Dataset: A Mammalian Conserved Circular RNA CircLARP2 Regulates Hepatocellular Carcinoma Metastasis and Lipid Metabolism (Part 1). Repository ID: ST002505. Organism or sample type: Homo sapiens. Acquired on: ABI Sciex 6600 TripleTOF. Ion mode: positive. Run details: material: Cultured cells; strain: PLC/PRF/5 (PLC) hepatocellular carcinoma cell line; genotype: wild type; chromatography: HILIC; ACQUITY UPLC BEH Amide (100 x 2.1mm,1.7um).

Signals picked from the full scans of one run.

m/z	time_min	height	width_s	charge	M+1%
441.888	2.95	2.3e6	6	2	58
631.524	2.95	1.6e6	7	1	50
723.159	2.95	1.3e6	6	2	101
247.241	2.97	5.1e6	9	1	17
270.315	2.97	2.0e6	8	1	27
299.305	2.97	1.5e6	7	1	16
226.216	2.97	1.5e6	8	-	-
212.200	2.97	1.4e6	7	1	14
696.507	3.01	1.7e6	6	1	41
388.393	3.03	1.6e7	9	1	28
397.292	3.03	1.2e7	7	1	23
353.266	3.03	4.0e6	8	1	19
508.375	3.05	8.2e6	11	-	-
415.236	3.05	1.3e6	8	1	26
408.308	3.08	3.0e6	9	1	24
431.384	3.10	7.7e6	7	1	27
228.195	3.10	3.1e6	8	1	15
509.379	3.10	2.6e6	11	1	15
250.177	3.10	1.9e6	9	1	12
226.180	3.12	1.3e6	7	1	13
379.281	3.21	1.6e6	8	1	25
411.308	3.26	1.8e6	10	1	23
510.392	3.26	1.6e6	11	1	30
466.329	3.33	4.1e6	11	1	27
431.384	3.39	6.3e6	9	1	25
228.195	3.39	2.8e6	9	1	14
398.435	3.69	1.2e6	12	1	30
328.321	3.80	2.0e6	10	1	23
552.402	4.00	1.3e6	11	1	32
284.294	4.17	9.5e6	9	1	19
310.310	4.30	2.6e6	11	1	24
332.292	4.30	1.7e6	9	1	23
558.436	4.51	9.2e6	12	-	-
381.297	4.51	5.4e6	10	1	25
443.267	4.51	1.6e6	10	-	-
425.323	4.57	7.4e6	8	1	25
559.439	4.57	3.8e6	11	1	26
485.503	4.62	4.2e6	10	1	34
423.336	4.62	1.8e6	7	1	23
536.407	4.62	1.7e6	13	1	30
209.080	4.67	7.0e6	7	1	11
543.223	4.67	4.5e6	9	1	25
288.921	4.67	3.5e6	103	-	-
611.210	4.67	1.6e6	9	1	38
279.158	4.69	3.8e6	7	1	22
516.262	4.69	2.1e6	8	1	37
429.239	4.70	2.1e7	9	1	28
464.372	4.70	3.6e6	10	1	40
492.404	4.70	3.1e6	9	1	39
865.511	4.70	1.8e6	5	1	52
478.388	4.70	1.7e6	10	1	37
301.140	4.70	1.6e6	8	-	-
819.515	4.70	1.4e6	7	1	42
798.585	4.70	1.3e6	7	-	-
535.293	4.72	1.5e6	8	-	-
457.444	4.77	2.5e6	12	1	16
456.440	4.84	8.7e6	12	-	-
449.352	4.88	2.5e6	10	1	34
494.360	4.98	2.6e6	13	1	29
539.073	5.27	1.7e6	10	1	36
471.104	5.34	8.4e6	10	1	22
473.317	5.41	6.6e6	10	1	29
518.375	5.41	2.7e6	8	1	37
417.254	5.41	1.3e6	10	1	28
606.448	5.97	2.2e6	14	1	34
660.425	6.07	3.9e6	9	1	43
615.367	6.07	2.7e6	11	1	45
688.456	6.07	1.4e6	9	1	49
312.325	6.16	2.4e6	6	1	23
422.293	6.21	3.8e6	8	1	19
463.320	6.21	3.0e6	9	1	23
759.627	6.21	2.9e6	5	1	38
482.351	6.21	1.6e6	9	1	25
884.541	6.21	1.4e6	9	-	-
889.497	6.21	1.4e6	10	-	-
321.314	6.23	1.8e7	6	1	22
303.304	6.23	4.6e6	6	1	22
385.273	6.23	3.1e6	9	-	-
254.247	6.23	1.8e6	6	-	-
268.263	6.23	1.7e6	6	-	-
296.294	6.23	1.7e6	6	-	-
490.280	6.23	1.6e6	7	1	31
240.232	6.23	1.6e6	6	-	-
355.368	6.23	1.2e6	7	1	32
697.656	6.26	4.0e6	9	1	42
849.504	6.26	2.1e6	9	1	66
867.515	6.26	1.5e6	10	1	71
647.511	6.26	1.4e6	7	1	43
528.498	6.28	1.2e6	11	1	38
586.467	6.44	2.5e6	9	1	42
513.535	6.48	2.1e6	10	1	37
484.471	6.55	1.7e7	9	1	34
673.526	6.55	2.5e6	7	1	45
451.367	6.55	1.4e6	6	1	30
962.670	6.62	4.9e6	9	1	68
955.568	6.62	4.3e6	9	1	59
934.638	6.62	3.3e6	9	1	57
939.594	6.62	3.2e6	9	1	56
676.490	6.75	2.1e6	12	1	42
484.472	6.80	6.8e6	8	1	34
566.453	6.80	1.5e6	11	1	33
344.294	6.82	4.0e6	7	1	26
615.367	7.05	1.7e6	30	-	-
661.527	7.07	2.1e6	10	1	51
776.578	7.13	6.9e6	9	1	48
719.568	7.19	2.1e6	10	1	42
780.537	7.19	1.2e6	10	1	40
736.525	7.26	1.6e6	10	1	45
752.521	7.31	5.0e6	9	1	46
1372.793	7.33	2.3e6	6	1	77
687.542	7.33	1.4e6	10	1	41
597.487	7.35	1.6e6	9	1	40
691.537	7.37	1.5e6	7	1	38
557.532	7.46	1.7e6	9	-	-
556.529	7.51	4.6e6	10	-	-
623.502	7.53	6.0e6	8	1	45
780.539	7.53	4.4e6	8	1	37
634.479	7.53	3.6e6	11	1	37
662.510	7.53	3.6e6	11	1	42
690.505	7.53	3.2e6	12	1	39
905.513	7.53	1.8e6	8	1	57
700.490	7.53	1.4e6	5	1	35
800.518	7.53	1.3e6	8	-	-
512.467	7.53	1.3e6	9	1	41
900.558	7.53	1.2e6	5	1	54
608.464	7.60	4.6e6	10	1	38
1378.780	7.62	1.4e7	6	1	73
717.553	7.62	9.2e6	7	1	47
1401.856	7.62	3.2e6	6	1	72
1338.787	7.62	3.2e6	6	1	71
1373.825	7.62	3.1e6	6	1	83
712.526	7.62	2.4e6	7	1	51
1400.761	7.62	2.1e6	7	1	74
1018.626	7.62	2.0e6	7	1	69
1394.749	7.62	1.6e6	7	1	78
996.644	7.62	1.5e6	7	1	63
339.289	7.63	6.4e6	13	1	20
843.513	7.63	2.5e6	18	1	47
838.557	7.63	2.1e6	14	1	49
866.588	7.63	1.9e6	12	1	53
739.534	7.63	1.8e6	8	1	29
726.505	7.63	1.5e6	6	1	42
750.562	7.65	3.4e6	8	1	49
702.505	7.71	5.0e6	15	1	47
878.567	7.71	4.0e6	8	1	60
385.273	7.71	2.4e6	13	1	31
429.372	7.71	1.6e6	7	1	37
442.353	7.71	1.4e6	6	1	23
611.502	7.71	1.2e6	7	1	51
1153.718	7.72	5.6e6	8	1	73
1175.699	7.72	3.5e6	8	1	54
520.508	7.72	3.1e6	11	1	37
821.530	7.72	1.9e6	15	1	48
682.560	7.72	1.5e6	9	1	46
1135.708	7.72	1.3e6	8	1	67
264.268	7.76	1.6e6	10	1	27
803.520	7.78	2.9e6	11	1	37
785.509	7.78	1.6e6	9	1	52
713.497	7.80	4.5e6	8	1	43
765.510	7.80	2.3e6	8	-	-
1022.659	7.80	2.1e6	6	1	60
1044.641	7.80	1.8e6	7	1	75
1372.059	7.80	1.6e6	6	1	116
556.529	7.81	1.8e7	5	1	39
729.525	7.81	6.0e6	19	-	-
638.450	7.81	2.8e6	8	1	36
736.490	7.81	2.3e6	6	1	38
759.495	7.81	1.9e6	8	1	46
657.531	7.81	1.9e6	6	1	35
694.515	7.81	1.3e6	7	2	79
688.525	7.81	1.3e6	9	1	43
578.511	7.81	1.3e6	4	-	-
1350.076	7.81	1.2e6	6	-	-
800.518	7.83	6.9e6	9	1	57
776.577	7.83	3.2e6	8	1	47
722.533	7.83	1.8e6	9	-	-
623.502	7.85	4.2e6	8	1	49
340.357	7.86	3.7e6	8	-	-
366.372	7.88	3.0e6	8	-	-
311.257	7.88	2.3e6	6	1	19
573.486	7.88	1.2e6	9	1	48
1357.008	7.90	2.7e6	6	-	-
492.476	7.90	1.6e6	7	1	33
716.461	7.91	4.3e6	8	1	35
690.505	7.91	2.7e6	9	1	38
541.566	7.91	2.5e6	6	1	34
856.573	7.91	2.5e6	11	-	-
834.592	7.91	2.3e6	5	1	48
750.540	7.91	2.0e6	6	1	44
614.499	7.91	1.9e6	6	1	45
641.413	7.91	1.5e6	9	-	-
768.475	7.93	3.5e6	7	1	44
1377.986	7.93	2.1e6	6	1	53
1356.003	7.95	3.2e6	6	-	-
826.534	7.98	1.9e7	6	1	58
739.513	7.98	1.1e7	7	1	47
649.518	7.98	9.7e6	7	-	-
766.536	7.98	9.4e6	5	1	43
650.513	7.98	6.3e6	8	1	38
791.527	7.98	5.4e6	6	1	36
1401.037	7.98	4.8e6	4	1	75
664.466	7.98	4.4e6	7	1	40
785.509	7.98	4.3e6	7	1	48
750.562	7.98	4.0e6	5	1	36
824.578	7.98	3.2e6	5	1	44
1379.060	7.98	2.9e6	6	1	93
842.508	7.98	2.8e6	6	-	-
926.573	7.98	2.2e6	5	1	58
909.546	7.98	2.2e6	7	1	46
931.528	7.98	2.1e6	5	1	57
720.530	7.98	2.0e6	7	2	77
853.497	7.98	1.9e6	6	-	-
894.522	7.98	1.8e6	6	-	-
1482.051	7.98	1.7e6	8	1	79
788.517	7.98	1.6e6	5	-	-
868.460	7.98	1.5e6	8	-	-
854.567	8.00	1.1e7	7	1	59
683.547	8.00	2.5e6	7	1	46
748.547	8.02	6.3e6	8	1	50
1424.090	8.02	5.2e6	6	1	108
1527.083	8.02	2.1e6	7	1	112
1402.113	8.03	4.3e6	5	1	90
1505.109	8.03	2.3e6	5	1	107
808.511	8.05	5.4e6	12	1	57
1427.054	8.05	5.0e6	5	1	106
1531.051	8.05	1.6e6	4	1	43
1382.020	8.05	1.3e6	5	1	69
1405.072	8.07	8.2e6	5	1	77
1508.064	8.07	2.5e6	7	1	125
1358.813	8.07	1.7e6	7	1	84
1408.033	8.08	1.4e7	6	1	87
1430.014	8.08	7.2e6	5	1	75
794.489	8.08	3.7e6	8	1	63
743.480	8.08	2.3e6	10	1	44
1216.016	8.10	2.1e6	8	1	86
667.428	8.12	2.2e6	7	-	-
256.263	8.12	1.8e6	10	-	-
283.262	8.12	1.3e6	7	-	-
742.476	8.13	6.4e6	9	-	-
860.607	8.13	2.0e6	9	-	-
518.492	8.13	1.9e6	8	-	-
788.472	8.13	1.8e6	8	-	-
834.526	8.15	9.7e6	10	1	73
880.585	8.15	4.5e6	10	1	52
793.554	8.15	3.7e6	6	1	64
719.569	8.15	2.6e6	7	-	-
842.596	8.15	1.2e6	8	-	-
876.558	8.16	1.3e7	8	1	51
859.531	8.16	1.2e7	7	1	52
736.489	8.16	3.7e6	7	1	31
852.556	8.16	3.7e6	11	1	47
905.592	8.16	3.4e6	7	1	33
857.512	8.16	3.2e6	9	1	48
903.496	8.16	2.5e6	6	-	-
881.513	8.18	7.4e6	8	1	47
776.519	8.18	3.2e6	9	1	57
1563.044	8.18	1.4e6	5	1	64
1458.047	8.21	2.6e6	11	-	-
1590.063	8.21	1.4e6	7	-	-
676.524	8.23	5.2e6	10	1	45
738.564	8.23	4.6e6	6	1	43
217.106	8.23	1.4e6	56	-	-
1434.050	8.26	1.3e7	6	1	92
1484.064	8.26	3.8e6	6	1	58
1615.075	8.26	3.5e6	6	1	98
1459.054	8.26	2.1e6	11	-	-
1771.090	8.26	1.9e6	6	-	-
1637.056	8.26	1.4e6	10	-	-
907.529	8.28	1.2e7	9	-	-
930.604	8.28	1.2e7	7	1	59
734.570	8.28	4.7e6	7	1	62
1010.660	8.28	3.5e6	5	-	-
322.252	8.28	2.4e6	8	-	-
734.495	8.29	9.9e6	15	1	34
549.487	8.29	7.8e6	17	-	-
339.288	8.29	4.1e6	10	-	-
726.541	8.29	3.0e6	7	1	57
752.579	8.29	2.1e6	4	-	-
929.510	8.29	1.8e6	10	-	-
217.904	8.29	1.2e6	11	-	-
538.518	8.30	7.9e6	5	1	30
1510.082	8.30	3.8e6	9	1	99
834.583	8.30	2.9e6	6	1	43
764.555	8.30	2.8e6	11	-	-
1278.885	8.30	2.0e6	5	1	82
393.338	8.30	2.0e6	8	-	-
774.566	8.30	1.8e6	9	-	-
1638.060	8.30	1.5e6	9	-	-
908.532	8.32	6.0e6	12	1	40
690.560	8.32	4.7e6	5	-	-
622.489	8.32	2.4e6	9	-	-
923.496	8.32	2.2e6	11	1	45
594.484	8.32	2.2e6	8	-	-
1032.643	8.32	1.7e6	6	-	-
1647.045	8.32	1.2e6	5	-	-
493.480	8.33	1.5e6	5	-	-
654.528	8.35	4.1e6	7	1	51
672.539	8.35	3.3e6	6	1	40
693.524	8.36	6.6e6	10	1	66
762.542	8.36	6.2e6	10	1	46
621.486	8.36	5.7e6	8	-	-
492.477	8.36	2.4e6	9	-	-
708.553	8.36	1.8e6	12	-	-
716.520	8.38	4.9e6	16	1	58
699.540	8.38	1.3e6	11	-	-
784.513	8.39	2.4e6	12	-	-
760.511	8.41	5.0e6	18	-	-
828.550	8.41	2.0e6	7	-	-
1482.047	8.41	1.7e6	8	1	73
693.446	8.41	1.3e6	9	-	-
768.492	8.42	4.6e6	9	1	47
820.505	8.42	2.6e6	9	1	50
662.474	8.44	4.5e6	7	1	28
814.505	8.44	4.1e6	7	1	51
550.490	8.44	2.9e6	18	-	-
521.455	8.44	2.5e6	7	1	33
769.451	8.44	1.7e6	5	1	41
394.403	8.44	1.5e6	6	-	-
810.526	8.46	3.9e6	10	1	55
587.502	8.46	3.3e6	8	1	40
786.477	8.46	2.1e6	7	1	44
842.539	8.46	1.6e6	5	1	52
1366.456	8.46	1.6e6	6	-	-
1366.123	8.46	1.5e6	7	1	65
1366.790	8.46	1.4e6	5	-	-
883.528	8.46	1.4e6	9	1	61
637.517	8.46	1.3e6	6	-	-
1419.086	8.47	3.6e6	6	1	75
1441.069	8.47	2.0e6	7	1	85
671.547	8.49	1.8e6	8	-	-
736.546	8.49	1.3e6	6	-	-
742.536	8.50	5.4e6	31	1	46
652.466	8.50	2.5e6	6	-	-
663.513	8.50	2.5e6	8	-	-
761.513	8.50	2.4e6	16	-	-
836.541	8.50	2.4e6	13	1	41
906.601	8.50	2.4e6	9	1	52
1378.111	8.50	1.9e6	6	1	96
1400.089	8.50	1.7e6	6	1	76
736.582	8.50	1.7e6	8	1	45
712.490	8.50	1.5e6	9	1	51
788.557	8.52	5.6e6	8	1	41
734.569	8.52	2.3e6	11	1	48
814.536	8.52	2.0e6	6	1	53
518.492	8.52	1.6e6	18	-	-
750.542	8.52	1.4e6	8	1	37
1486.082	8.54	2.2e6	8	1	84
1445.106	8.54	1.8e6	6	1	91
778.534	8.55	1.6e7	21	1	45
662.510	8.55	6.2e6	8	-	-
856.584	8.55	5.0e6	15	1	45
721.584	8.55	4.3e6	9	1	39
834.585	8.55	4.1e6	12	1	56
680.544	8.55	2.8e6	7	1	57
794.509	8.55	1.8e6	6	1	59
698.555	8.55	1.6e6	8	-	-
1513.100	8.57	1.6e6	5	1	57
506.492	8.57	1.3e6	8	-	-
1422.049	8.57	1.3e6	5	-	-
714.503	8.58	8.0e6	9	1	37
613.518	8.58	5.3e6	9	1	40
848.608	8.58	1.8e6	6	-	-
1103.679	8.58	1.3e6	6	1	78
1227.755	8.61	2.0e7	5	1	63
788.520	8.61	1.2e7	7	1	51
547.471	8.61	8.5e6	7	1	34
764.557	8.61	6.6e6	9	1	45
902.573	8.61	3.8e6	7	-	-
647.502	8.61	2.7e6	6	1	49
1024.675	8.61	2.5e6	5	1	66
1209.745	8.61	2.4e6	6	1	66
1472.064	8.61	2.0e6	5	1	98
1006.666	8.61	1.9e6	7	1	60
930.604	8.61	1.8e6	5	1	54
1244.781	8.61	1.4e6	5	-	-
1265.711	8.61	1.2e6	9	1	67
688.490	8.62	2.1e7	6	1	44
1560.097	8.62	3.1e6	5	1	97
1536.098	8.62	2.9e6	6	1	78
886.551	8.62	2.1e6	7	-	-
710.472	8.62	1.9e6	11	1	42
802.534	8.64	2.0e7	6	1	50
878.573	8.64	2.4e6	10	1	60
840.550	8.64	1.7e6	9	1	49
822.526	8.64	1.6e6	11	-	-
870.521	8.64	1.3e6	9	1	59
601.518	8.65	1.8e7	11	1	47
703.573	8.65	7.1e6	11	1	43
818.506	8.65	2.1e6	7	1	50
861.547	8.65	1.9e6	8	-	-
1022.661	8.65	1.2e6	6	1	76
738.505	8.67	1.8e7	7	1	45
688.526	8.67	8.3e6	17	-	-
597.486	8.67	4.2e6	8	1	48
1040.670	8.67	3.4e6	7	1	51
810.601	8.67	2.3e6	9	1	80
762.562	8.67	2.1e6	8	1	35
1062.652	8.69	2.8e6	7	1	68
883.528	8.69	2.3e6	7	1	50
563.502	8.69	1.3e6	9	-	-
